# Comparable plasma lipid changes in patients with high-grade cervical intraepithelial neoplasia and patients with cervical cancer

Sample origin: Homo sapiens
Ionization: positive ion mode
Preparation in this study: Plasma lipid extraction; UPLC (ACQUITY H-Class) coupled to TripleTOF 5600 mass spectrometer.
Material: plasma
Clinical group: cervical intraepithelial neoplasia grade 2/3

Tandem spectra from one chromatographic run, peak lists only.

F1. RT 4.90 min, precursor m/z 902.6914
156.0411   70
902.6927   999
902.7012   788

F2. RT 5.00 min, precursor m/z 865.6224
266.1715   74
777.9861   74
781.5212   74
805.3236   74
860.6436   148
865.6165   917
865.6289   999

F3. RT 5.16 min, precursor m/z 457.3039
59.0621   75
180.9819   75
323.2140   150
323.2546   75
324.2130   75
333.8827   75
350.9619   75
369.0179   75
372.1621   75
374.9174   75
374.9666   75
377.0434   75
397.2664   233
457.2993   999

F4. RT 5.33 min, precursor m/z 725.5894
59.0676   48
661.4693   96
725.5845   908
725.5997   999

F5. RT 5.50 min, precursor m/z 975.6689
59.0664   40
525.7029   40
884.8438   40
887.8093   40
913.7819   40
914.0339   40
943.4417   84
975.6615   747
975.6747   999

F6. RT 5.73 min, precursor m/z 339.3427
57.0778   75
59.0642   150
304.3034   150
322.3282   150
339.3420   999

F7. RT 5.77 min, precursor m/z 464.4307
447.1027   168
447.1206   331
447.3835   277
447.3925   777
447.4015   999
447.4104   831
447.4194   331
447.4254   223
464.4277   668
464.4368   500

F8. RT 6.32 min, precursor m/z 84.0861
84.0422   40
84.0538   40
84.0797   999
84.0836   663
84.0875   336

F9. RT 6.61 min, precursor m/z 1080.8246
852.9443   122
856.7903   122
955.3192   122
974.6615   122
980.7582   122
987.8151   122
988.8944   122
992.9774   122
997.8942   122
1018.7067   122
1018.9141   122
1080.8203   999
1080.8342   743

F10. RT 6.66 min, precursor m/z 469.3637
146.1004   32
246.1053   32
380.9393   32
408.9833   32
409.2948   32
409.7666   32
410.1528   32
411.1750   32
411.2810   32
417.2711   32
425.2487   32
451.3409   32
452.3741   32
460.8487   63
469.3683   999

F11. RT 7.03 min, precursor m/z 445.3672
59.0609   621
428.3801   621
429.0968   378
445.3658   865
445.3718   999

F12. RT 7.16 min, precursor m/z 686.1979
153.8377   54
357.0670   109
579.9983   109
686.1967   608
686.2078   999
